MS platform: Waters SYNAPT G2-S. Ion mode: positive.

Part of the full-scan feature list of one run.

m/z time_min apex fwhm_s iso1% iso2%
192.0380 0.12 5.3e2 10 - -
197.8922 0.12 5.3e2 6 - -
393.2955 0.16 3.9e2 6 - -
370.3528 0.17 4.4e2 6 - -
164.0926 0.21 6.2e2 7 - -
459.2796 0.21 5.6e2 8 - -
164.0811 0.24 3.7e2 6 - -
318.8629 0.24 3.3e2 7 - -
722.5545 0.28 4.2e2 7 - -
104.0087 0.31 7.9e3 9 - -
181.9857 0.31 4.1e3 8 - -
106.0046 0.31 4.1e3 7 - -
225.8654 0.31 1.7e3 7 - -
215.0694 0.31 1.5e3 5 - -
168.9543 0.31 1.5e3 9 - -
441.7998 0.31 9.8e2 6 - -
307.0957 0.33 6.2e3 7 17 -
229.1407 0.33 4.1e3 9 - -
158.0961 0.33 4.0e3 7 - -
399.1216 0.33 3.3e3 7 - -
137.9639 0.33 2.9e3 10 - -
254.8677 0.33 2.7e3 8 - -
226.8723 0.33 2.7e3 6 - -
550.3409 0.33 2.3e3 5 - -
147.0308 0.33 2.2e3 8 - -
383.1268 0.33 2.1e3 8 - -
145.0353 0.33 2.0e3 12 - -
594.3675 0.33 1.7e3 7 - -
219.0467 0.33 1.7e3 7 - -
180.8680 0.33 1.7e3 6 - -
427.1160 0.33 1.7e3 8 - -
506.3159 0.33 1.6e3 5 - -
229.8925 0.33 1.5e3 6 - -
489.2893 0.33 1.4e3 6 - -
121.0286 0.33 1.0e3 15 - -
141.9831 0.33 9.2e2 8 - -
230.8895 0.36 7.1e3 7 - -
615.4524 0.36 5.1e3 8 55 -
571.4258 0.36 4.9e3 8 43 -
659.4784 0.36 4.2e3 9 72 -
637.4653 0.36 4.1e3 9 67 -
593.4393 0.36 3.9e3 9 57 -
681.4923 0.36 3.7e3 7 57 -
246.8619 0.36 3.6e3 6 - -
549.4131 0.36 3.3e3 8 48 -
572.4325 0.36 3.1e3 8 - -
796.6114 0.36 3.1e3 9 58 -
528.4075 0.36 3.0e3 7 - -
526.3938 0.36 3.0e3 8 - -
704.5102 0.36 3.0e3 8 44 -
760.4603 0.36 3.0e3 8 45 -
527.3988 0.36 2.9e3 7 - -
192.9400 0.36 2.8e3 8 - -
804.4860 0.36 2.8e3 8 47 -
473.2628 0.36 2.7e3 5 - -
570.4193 0.36 2.7e3 9 - -
609.3800 0.36 2.7e3 8 - -
520.3317 0.36 2.4e3 9 - -
579.4232 0.36 2.4e3 8 - -
565.3528 0.36 2.3e3 9 - -
371.2254 0.36 2.3e3 9 - -
623.4508 0.36 2.3e3 8 87 -
601.4382 0.36 2.2e3 9 79 -
645.4646 0.36 2.2e3 9 66 -
186.8999 0.36 2.1e3 9 - -
156.8892 0.36 2.1e3 8 - -
744.4483 0.36 2.1e3 8 - -
521.3270 0.36 2.0e3 8 - -
360.9766 0.36 2.0e3 7 - -
543.3384 0.36 2.0e3 7 64 -
194.9353 0.36 1.9e3 7 - -
557.4107 0.36 1.9e3 8 - -
952.5745 0.36 1.9e3 7 - -
240.8855 0.36 1.9e3 6 - -
667.4757 0.36 1.9e3 7 80 -
547.3302 0.36 1.8e3 10 - -
721.5040 0.36 1.8e3 8 - -
511.2714 0.36 1.8e3 5 - -
245.8650 0.36 1.7e3 5 - -
432.2792 0.36 1.7e3 7 - -
628.4969 0.36 1.7e3 5 - -
220.9338 0.36 1.7e3 6 - -
587.3644 0.36 1.6e3 10 - -
658.4706 0.36 1.6e3 9 - -
518.8880 0.36 1.6e3 8 - -
595.3721 0.36 1.6e3 9 - -
535.3330 0.36 1.6e3 9 - -
864.5214 0.36 1.6e3 7 - -
262.8611 0.36 1.5e3 8 - -
788.6063 0.36 1.5e3 10 - -
689.4893 0.36 1.5e3 9 - -
535.3974 0.36 1.5e3 9 - -
282.9039 0.36 1.4e3 7 - -
818.3558 0.36 1.4e3 7 - -
460.1936 0.36 1.4e3 9 - -
904.6901 0.36 1.4e3 9 - -
496.8750 0.36 1.4e3 8 - -
606.9400 0.36 1.4e3 8 - -
505.3868 0.36 1.3e3 6 - -
272.8777 0.36 1.3e3 5 - -
141.1023 0.36 1.3e3 10 - -
672.5229 0.36 1.1e3 6 - -
513.3180 0.36 1.1e3 6 - -
683.4236 0.36 9.8e2 8 - -
577.3408 0.36 9.0e2 6 - -
313.1904 0.38 5.0e5 7 20 2
335.1721 0.38 7.8e4 8 22 4
453.1661 0.38 2.9e4 8 25 14
91.0543 0.38 2.7e4 7 7 -
351.1461 0.38 2.5e4 8 22 12
310.3097 0.38 2.3e4 9 26 -
269.0988 0.38 2.1e4 10 20 5
213.1019 0.38 1.9e4 8 20 -
447.2630 0.38 1.8e4 8 34 -
288.2889 0.38 1.8e4 7 20 -
415.2101 0.38 1.5e4 8 32 -
244.2631 0.38 1.4e4 7 19 -
430.3878 0.38 1.3e4 8 31 -
422.2931 0.38 1.0e4 8 28 -
339.2030 0.38 1.0e4 7 - -
203.1174 0.38 8.9e3 7 18 -
402.3563 0.38 8.2e3 8 30 -
316.3203 0.38 7.2e3 8 23 -
295.1937 0.38 7.1e3 7 20 -
119.0856 0.38 7.1e3 8 - -
205.1329 0.38 7.0e3 8 - -
323.2248 0.38 6.7e3 7 - -
272.2939 0.38 6.5e3 7 20 -
438.2652 0.38 6.1e3 8 42 -
336.3253 0.38 6.1e3 9 31 -
123.0552 0.38 5.4e3 8 - -
516.2418 0.38 4.9e3 8 51 -
380.2231 0.38 4.1e3 8 - -
98.9615 0.38 4.1e3 11 - -
311.1658 0.38 4.1e3 7 - -
352.1922 0.38 4.0e3 8 - -
227.2001 0.38 4.0e3 9 - -
327.1695 0.38 3.9e3 8 - -
254.2471 0.38 3.8e3 8 - -
358.9793 0.38 3.7e3 6 - -
240.2317 0.38 3.7e3 9 - -
839.2865 0.38 3.5e3 9 47 -
848.5121 0.38 3.5e3 8 45 -
892.5380 0.38 3.3e3 7 52 -
395.2049 0.38 3.3e3 9 - -
752.5849 0.38 3.3e3 9 54 -
703.5035 0.38 3.2e3 9 52 -
133.0858 0.38 3.2e3 7 - -
327.2000 0.38 3.1e3 8 - -
228.2683 0.38 3.0e3 8 - -
368.4243 0.38 2.8e3 8 - -
668.6163 0.38 2.8e3 13 44 -
823.3108 0.38 2.7e3 9 46 -
614.4451 0.38 2.7e3 9 - -
415.2521 0.38 2.7e3 8 - -
250.1773 0.38 2.6e3 9 - -
936.5646 0.38 2.5e3 8 46 -
708.5592 0.38 2.5e3 9 39 -
440.2100 0.38 2.5e3 7 - -
319.2988 0.38 2.5e3 8 - -
634.4494 0.38 2.4e3 8 - -
139.9876 0.38 2.4e3 12 - -
503.3050 0.38 2.3e3 8 - -
476.3044 0.38 2.3e3 9 - -
99.0803 0.38 2.3e3 8 - -
460.2695 0.38 2.3e3 7 - -
342.2378 0.38 2.3e3 7 - -
353.2650 0.38 2.3e3 8 - -
117.1023 0.38 2.2e3 7 - -
840.6366 0.38 2.2e3 9 61 -
105.0699 0.38 2.2e3 10 - -
164.1280 0.38 2.2e3 9 - -
678.4766 0.38 2.2e3 8 - -
443.2667 0.38 2.2e3 7 - -
716.4344 0.38 2.2e3 7 - -
283.1741 0.38 2.2e3 6 - -
725.5180 0.38 2.2e3 7 56 -
89.0598 0.38 2.1e3 8 - -
832.5038 0.38 2.1e3 7 - -
876.5273 0.38 2.1e3 7 - -
590.4248 0.38 2.0e3 7 - -
135.1169 0.38 1.9e3 9 - -
304.2843 0.38 1.9e3 6 - -
788.4760 0.38 1.9e3 8 - -
564.3570 0.38 1.9e3 8 - -
372.3464 0.38 1.9e3 6 - -
97.1013 0.38 1.8e3 9 - -
221.1377 0.38 1.8e3 9 - -
700.4232 0.38 1.8e3 9 - -
311.2933 0.38 1.8e3 8 - -
490.2803 0.38 1.8e3 5 - -
748.5367 0.38 1.8e3 7 - -
123.1168 0.38 1.8e3 10 - -
370.2685 0.38 1.7e3 5 - -
672.4074 0.38 1.7e3 6 - -
484.3809 0.38 1.7e3 6 - -
141.9586 0.38 1.7e3 9 - -
980.5897 0.38 1.7e3 7 - -
149.1326 0.38 1.7e3 10 - -
591.3552 0.38 1.7e3 7 - -
372.2426 0.38 1.7e3 6 - -
459.2783 0.38 1.6e3 15 - -
283.2626 0.38 1.6e3 10 - -
163.1478 0.38 1.6e3 8 - -
156.1371 0.38 1.6e3 7 - -
860.6641 0.38 1.6e3 8 - -
109.1009 0.38 1.6e3 9 - -
95.0855 0.38 1.6e3 10 - -
392.2595 0.38 1.6e3 7 - -
562.9137 0.38 1.6e3 9 - -
375.1118 0.38 1.6e3 6 - -
1024.6158 0.38 1.5e3 7 - -
369.3827 0.38 1.5e3 6 - -
639.3983 0.38 1.5e3 11 - -
766.5278 0.38 1.5e3 7 - -
100.9569 0.38 1.5e3 10 - -
908.5473 0.38 1.5e3 9 - -
546.3992 0.38 1.5e3 9 - -
816.6379 0.38 1.5e3 8 - -
652.4090 0.38 1.4e3 6 - -
474.8615 0.38 1.4e3 7 - -
656.5286 0.38 1.4e3 7 - -
283.0773 0.38 1.4e3 11 - -
920.5536 0.38 1.4e3 6 - -
483.3737 0.38 1.4e3 7 - -
884.6635 0.38 1.4e3 9 - -
653.4072 0.38 1.3e3 9 - -
358.3071 0.38 1.3e3 5 - -
241.0678 0.38 1.3e3 9 - -
696.4330 0.38 1.3e3 8 - -
256.2998 0.38 1.3e3 6 - -
124.9651 0.38 1.3e3 8 - -
832.6335 0.38 1.3e3 8 - -
744.5818 0.38 1.3e3 8 - -
554.2628 0.38 1.3e3 8 - -
340.2012 0.38 1.3e3 7 - -
109.9691 0.38 1.3e3 12 - -
256.2628 0.38 1.2e3 12 - -
728.5847 0.38 1.2e3 6 - -
322.1796 0.38 1.2e3 4 - -
142.0975 0.38 1.2e3 15 - -
684.5601 0.38 1.2e3 6 - -
555.2985 0.38 1.2e3 9 - -
131.9298 0.38 1.1e3 18 - -
353.9847 0.38 1.1e3 8 - -
266.1726 0.38 1.1e3 6 - -
376.3176 0.38 1.1e3 8 - -
628.9515 0.38 1.1e3 8 - -
400.3770 0.38 1.0e3 5 - -
617.4626 0.38 1.0e3 7 - -
962.4080 0.38 1.0e3 16 - -
131.0851 0.38 1.0e3 11 - -
181.1585 0.38 9.9e2 13 - -
93.9744 0.38 9.5e2 17 - -
596.1981 0.38 9.4e2 8 - -
338.3411 0.40 5.7e5 9 22 3
321.3144 0.40 4.7e4 9 24 4
360.3226 0.40 2.4e4 8 25 -
188.6477 0.40 1.9e4 7 22 -
341.3040 0.40 1.8e4 9 25 -
437.1922 0.40 1.8e4 8 28 10
303.3038 0.40 1.3e4 9 29 -
299.2939 0.40 8.6e3 6 23 -
271.2624 0.40 6.7e3 7 19 -
305.1558 0.40 6.7e3 7 - -
366.3722 0.40 5.6e3 9 29 -
97.9688 0.40 5.0e3 9 - -
261.1303 0.40 4.6e3 7 - -
282.2785 0.40 4.1e3 9 - -
381.2966 0.40 4.1e3 7 - -
485.2185 0.40 3.8e3 7 32 -
469.2446 0.40 3.3e3 8 40 -
489.2077 0.40 3.1e3 9 - -
349.1820 0.40 2.5e3 7 - -
226.2161 0.40 2.5e3 9 - -
198.1850 0.40 2.5e3 9 - -
217.1042 0.40 2.5e3 8 - -
640.5851 0.40 2.2e3 10 46 -
285.0931 0.40 2.1e3 9 - -
293.2831 0.40 2.1e3 8 - -
393.2095 0.40 2.0e3 10 - -
722.5023 0.40 1.9e3 9 - -
83.0856 0.40 1.8e3 8 - -
376.2910 0.40 1.8e3 8 - -
487.3220 0.40 1.7e3 3 - -
170.1539 0.40 1.6e3 8 - -
284.2940 0.40 1.6e3 11 - -
772.6103 0.40 1.6e3 7 - -
349.1510 0.40 1.5e3 7 - -
81.0699 0.40 1.5e3 8 - -
416.3718 0.40 1.4e3 6 - -
374.3247 0.40 1.4e3 5 - -
661.9572 0.40 1.3e3 7 - -
540.9008 0.40 1.3e3 11 - -
435.1979 0.40 1.3e3 10 - -
428.3716 0.40 1.3e3 15 - -
820.4989 0.40 1.3e3 6 - -
531.3497 0.40 1.3e3 10 - -
441.3209 0.40 1.3e3 12 - -
522.5964 0.40 1.2e3 15 - -
451.1706 0.40 1.2e3 6 - -
640.4461 0.40 1.2e3 6 - -
617.9291 0.40 1.1e3 5 116 -
175.1478 0.40 1.1e3 12 - -
449.1549 0.40 1.1e3 11 - -
702.4969 0.40 1.1e3 11 - -
142.1224 0.40 1.1e3 8 - -
105.0448 0.40 1.0e3 8 - -
301.1390 0.40 8.8e2 11 - -
135.0791 0.40 8.4e2 19 - -
701.4074 0.41 1.1e4 13 50 21
268.2630 0.41 3.9e3 8 - -
312.3248 0.41 3.3e3 9 - -
309.2781 0.41 2.5e3 13 - -
212.2005 0.41 2.2e3 9 - -
550.6268 0.41 2.1e3 19 - -
371.7164 0.41 1.8e3 9 - -
296.2941 0.41 1.8e3 10 - -
114.0912 0.41 1.7e3 9 - -
379.7028 0.41 1.6e3 9 - -
635.3848 0.41 1.6e3 8 - -
184.1693 0.41 1.5e3 9 - -
422.1436 0.41 1.5e3 9 - -
121.1014 0.41 1.4e3 8 - -
247.2417 0.41 1.3e3 10 - -
663.4516 0.43 2.8e4 12 47 13
685.4331 0.43 8.8e3 9 49 15
607.3890 0.43 6.2e3 12 53 -
397.3817 0.43 2.2e3 7 - -
551.3271 0.43 2.2e3 13 54 -
265.2519 0.43 2.0e3 13 - -
408.1275 0.43 1.6e3 10 - -
696.6467 0.43 1.1e3 6 - -
392.1555 0.45 3.3e3 12 - -
406.1714 0.45 3.1e3 14 - -
369.3500 0.45 2.4e3 14 - -
495.2640 0.45 1.3e3 7 - -
385.1765 0.45 7.5e2 9 - -
955.5681 0.47 2.0e3 14 46 -
648.4617 0.47 1.3e3 10 - -
653.4567 0.47 8.0e2 15 - -
538.3956 0.47 6.7e2 24 - -
351.1281 0.47 5.5e2 11 - -
411.3979 0.48 9.4e2 15 - -
515.4111 0.48 6.8e2 28 - -
379.1599 0.52 6.9e2 8 - -
420.1863 0.54 1.9e3 14 - -
647.4568 0.54 1.8e3 17 - -
665.4600 0.54 8.6e2 6 - -
597.0796 0.54 6.4e2 9 - -
335.1253 0.54 5.8e2 24 - -
365.1427 0.55 1.2e3 13 - -
146.9803 0.55 5.2e2 21 - -
140.9162 0.55 4.8e2 21 - -
302.0781 0.57 3.7e2 8 - -
309.2022 0.59 5.6e2 20 - -
524.4718 0.59 4.4e2 18 - -
453.3548 0.59 4.0e2 8 - -
179.9884 0.60 1.0e3 15 - -
121.9703 0.60 5.6e2 10 - -
393.2968 0.60 5.4e2 18 - -
120.9532 0.60 5.3e2 9 - -
233.0810 0.62 6.4e2 10 - -
554.3691 0.62 5.4e2 12 - -
829.6657 0.62 4.9e2 7 - -
580.5364 0.62 4.1e2 12 - -
608.3693 0.64 6.8e2 9 - -
341.1935 0.64 4.1e2 13 - -
207.9843 0.64 3.2e2 10 - -
393.2102 0.67 5.9e2 8 - -
831.6806 0.67 5.8e2 10 - -
124.0505 0.67 5.2e2 10 - -
337.2329 0.67 4.2e2 10 - -
226.8726 0.67 3.6e2 10 - -
350.8903 0.67 3.3e2 12 - -
845.6914 0.69 5.2e2 9 - -
127.1071 0.69 5.2e2 12 - -
373.1830 0.69 5.0e2 10 - -
173.9302 0.69 4.9e2 16 - -
273.1663 0.69 4.8e2 10 - -
210.1705 0.69 4.4e2 9 - -
259.9622 0.69 4.0e2 11 - -
138.9721 0.71 5.1e2 11 - -
110.0838 0.71 4.6e2 6 - -
320.8996 0.71 3.8e2 13 - -
299.1074 0.71 3.7e2 11 - -
169.0883 0.72 4.0e2 19 - -
376.8444 0.72 3.2e2 10 - -
467.2996 0.72 3.2e2 7 - -
841.2897 0.74 4.3e2 8 - -
84.0807 0.74 3.8e2 9 - -
118.9209 0.74 3.4e2 7 - -
192.0556 0.76 6.5e2 4 - -
158.9244 0.76 5.3e2 8 - -
272.8760 0.76 5.3e2 9 - -
146.0025 0.78 6.3e2 15 - -
173.0805 0.78 6.2e2 24 - -
300.8736 0.78 5.3e2 15 - -
123.0552 0.78 4.7e2 9 - -
359.2380 0.78 3.8e2 6 - -
141.9351 0.79 4.6e2 11 - -
205.1042 0.79 3.8e2 10 - -
96.0685 0.79 3.8e2 7 - -
146.0706 0.83 5.2e2 16 - -
214.1074 0.83 4.2e2 10 - -
136.9797 0.83 3.9e2 8 - -
237.2204 0.83 3.4e2 15 - -
122.0191 0.83 3.4e2 8 - -
207.1205 0.85 5.9e2 9 - -
113.0711 0.85 4.7e2 13 - -
148.9955 0.85 4.5e2 14 - -
368.4237 0.88 4.2e2 17 - -
